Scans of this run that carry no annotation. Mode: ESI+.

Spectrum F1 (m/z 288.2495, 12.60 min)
> 106.0851 100
> 227.1976 41
> 288.2500 16
> 178.0686 9
> 270.2396 6

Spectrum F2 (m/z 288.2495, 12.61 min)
> 106.0297 100
> 227.2237 45
> 270.2294 22
> 88.1163 14
> 271.1767 10
> 178.1183 4

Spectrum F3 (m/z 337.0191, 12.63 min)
> 319.3068 100
> 295.1986 16
> 175.2261 10
> 259.0761 10
> 309.2842 9
> 133.0280 7
> 263.2300 7
> 195.0984 7
> 301.1844 7
> 137.0710 6
> 223.0208 5
> 307.7505 5
> 109.0893 5
> 279.1926 5

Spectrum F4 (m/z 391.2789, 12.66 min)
> 279.0791 100
> 148.9535 82
> 261.0254 27
> 113.0901 26
> 166.9214 17
> 71.0410 8
> 373.1540 4

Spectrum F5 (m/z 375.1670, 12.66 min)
> 319.1057 100
> 375.1678 54
> 263.0437 47

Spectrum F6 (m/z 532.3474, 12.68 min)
> 375.1675 100
> 431.2290 82
> 487.2907 27

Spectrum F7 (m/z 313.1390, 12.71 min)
> 205.0716 100
> 295.1785 29
> 239.0197 28
> 149.0892 17
> 267.0989 14
> 91.1161 12
> 193.0301 10
> 129.1655 10
> 201.1138 8
> 253.1124 8
> 183.1975 7
> 204.2092 6
> 271.0700 5
> 281.2876 5

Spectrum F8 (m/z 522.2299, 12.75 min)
> 337.2687 100
> 505.2321 90
> 504.3183 58
> 449.1431 38
> 513.7372 12
> 281.0695 10
> 462.1423 9
> 503.2457 7
> 466.2435 7
> 464.1832 6
> 220.1489 6
> 385.2670 6
> 404.2703 6
> 442.3640 5

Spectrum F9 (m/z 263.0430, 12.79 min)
> 245.1021 100
> 203.0908 10
> 246.1510 10
> 227.1902 8
> 189.1475 7
> 179.0824 7
> 205.1290 6
> 217.2671 5
> 121.0361 4
> 186.9541 4

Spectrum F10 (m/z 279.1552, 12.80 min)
> 149.0216 100
> 261.2191 16
> 109.1001 16
> 95.0847 12
> 123.1154 10
> 243.2049 7
> 133.0991 5
> 105.0321 5
> 135.1143 5
> 165.1253 4
> 121.0992 4

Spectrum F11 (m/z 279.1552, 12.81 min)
> 204.9988 100
> 261.1928 41
> 149.0631 26
> 243.2644 12
> 167.0125 9
> 197.1328 5
> 195.1497 5

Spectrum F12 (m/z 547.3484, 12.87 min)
> 487.2793 100
> 529.4404 16
> 515.3577 11
> 530.4288 8
> 488.4230 7
> 362.3773 6
> 491.1833 6
> 371.2696 5

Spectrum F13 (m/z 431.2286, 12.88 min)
> 98.9832 100
> 375.1676 89
> 208.9505 42
> 319.1053 26
> 210.9473 22
> 320.9154 9
> 318.9182 4

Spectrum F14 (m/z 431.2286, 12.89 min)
> 375.1355 100
> 320.8591 30
> 318.8482 13

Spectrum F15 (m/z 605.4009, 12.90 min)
> 95.0845 100
> 265.2490 89
> 109.0999 66
> 97.1001 62
> 123.1155 46
> 111.1154 43
> 121.0999 41
> 135.1152 40
> 267.2652 31
> 247.2388 24
> 151.1462 22
> 137.1302 18
> 149.1308 17
> 165.1620 12

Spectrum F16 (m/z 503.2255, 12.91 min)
> 503.2256 100
> 447.1642 25
> 217.0962 18
> 353.1834 7
> 371.1945 1

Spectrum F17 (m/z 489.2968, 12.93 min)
> 377.1737 100
> 376.1712 65
> 320.1095 19
> 321.1114 18
> 433.2347 14
> 375.1669 11
> 319.1075 5

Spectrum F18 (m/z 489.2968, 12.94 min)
> 433.2300 100
> 432.2366 30
> 377.1721 11
> 376.2156 6

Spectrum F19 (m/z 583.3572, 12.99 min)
> 525.2572 100
> 565.2760 19
> 571.2177 19
> 482.2699 15
> 574.4598 10
> 395.6524 10
> 566.7139 9
> 339.2011 9
> 523.3204 9
> 411.4329 9
> 540.2324 9
> 557.1606 8
> 201.0286 8
> 443.2013 7

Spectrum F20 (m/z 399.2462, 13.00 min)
> 199.0703 100
> 299.1580 22
> 143.0087 21
> 101.0950 15
> 98.9831 9
> 343.1265 6
> 124.9984 5
> 111.0428 4

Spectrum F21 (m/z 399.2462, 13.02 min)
> 299.1808 100
> 343.0608 46
> 381.3727 12
> 255.2384 11
> 235.1884 7
> 343.7462 7
> 355.0569 6
> 199.0116 5

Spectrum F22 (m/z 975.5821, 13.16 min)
> 375.1674 100
> 376.1710 98
> 432.2322 43
> 377.1734 34
> 431.2283 33
> 433.2348 19
> 319.1060 14
> 320.1085 10
> 488.2946 5

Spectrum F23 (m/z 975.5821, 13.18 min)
> 488.3143 100
> 489.2534 50
> 487.2995 48
> 432.2339 43
> 375.1218 43
> 376.1054 42
> 431.2717 27
> 377.1525 19
> 433.2759 16
> 319.1650 11
> 320.1139 9
> 263.0049 5

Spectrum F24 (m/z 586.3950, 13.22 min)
> 569.5029 100
> 487.3810 78
> 526.3125 76
> 527.1570 22
> 568.3785 19
> 525.3396 17
> 431.3065 16
> 545.3301 16
> 547.3542 16
> 529.5741 9
> 543.4482 7
> 531.2200 7
> 511.7874 7
> 560.4711 5

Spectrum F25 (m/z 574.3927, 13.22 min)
> 375.1674 100
> 431.2293 71
> 487.2885 20
> 518.2175 7
> 430.6954 6
> 483.5009 6
> 365.7806 6
> 482.7319 5
> 480.6709 5
> 239.9328 5
> 487.6748 4
> 250.2744 4
> 419.5084 4
> 186.8560 4

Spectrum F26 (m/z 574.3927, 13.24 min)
> 487.3625 100
> 557.4521 42
> 556.4208 32
> 518.2354 16
> 517.1727 12
> 488.3364 11
> 431.2526 10
> 529.1582 9
> 539.3023 9
> 565.9181 8
> 514.1596 8
> 489.3197 7
> 413.2438 6
> 530.2399 6

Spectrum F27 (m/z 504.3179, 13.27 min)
> 376.1717 100
> 432.2327 80
> 375.1686 41
> 488.2949 23
> 431.2311 11
> 320.1079 5
> 319.1039 4

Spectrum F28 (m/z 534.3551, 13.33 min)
> 489.3055 100
> 433.2072 16
> 488.3168 16
> 432.2406 8

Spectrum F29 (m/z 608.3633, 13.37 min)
> 591.4506 100
> 551.3278 84
> 552.2433 65
> 550.2814 64
> 564.4783 49
> 590.4264 45
> 563.3531 38
> 549.2778 36
> 546.6885 28
> 226.1591 27
> 545.4283 25
> 408.0452 17
> 392.2971 16
> 460.3633 15

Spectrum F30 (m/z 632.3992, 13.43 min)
> 614.3380 100
> 146.1287 41
> 547.3440 40
> 574.5015 20
> 572.2178 16
> 615.4979 14
> 618.6745 7
> 213.0893 7
> 560.3960 6
> 426.1442 5
> 459.3065 5
> 597.4702 5
> 487.5610 5
> 586.2828 5

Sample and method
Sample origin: Homo sapiens
Mass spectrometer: LTQ Orbitrap Velos
Run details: strain: Calu-3; time: 36 h; extract: MPLEx chloroform/methanol, organic phase (lipids); treatment: pandemic H1N1 influenza virus (Cal04); material: cultured lung cells, lipid extract; method: lipidomics LC-MS/MS, positive mode, C18 column, LTQ Orbitrap Velos
Title: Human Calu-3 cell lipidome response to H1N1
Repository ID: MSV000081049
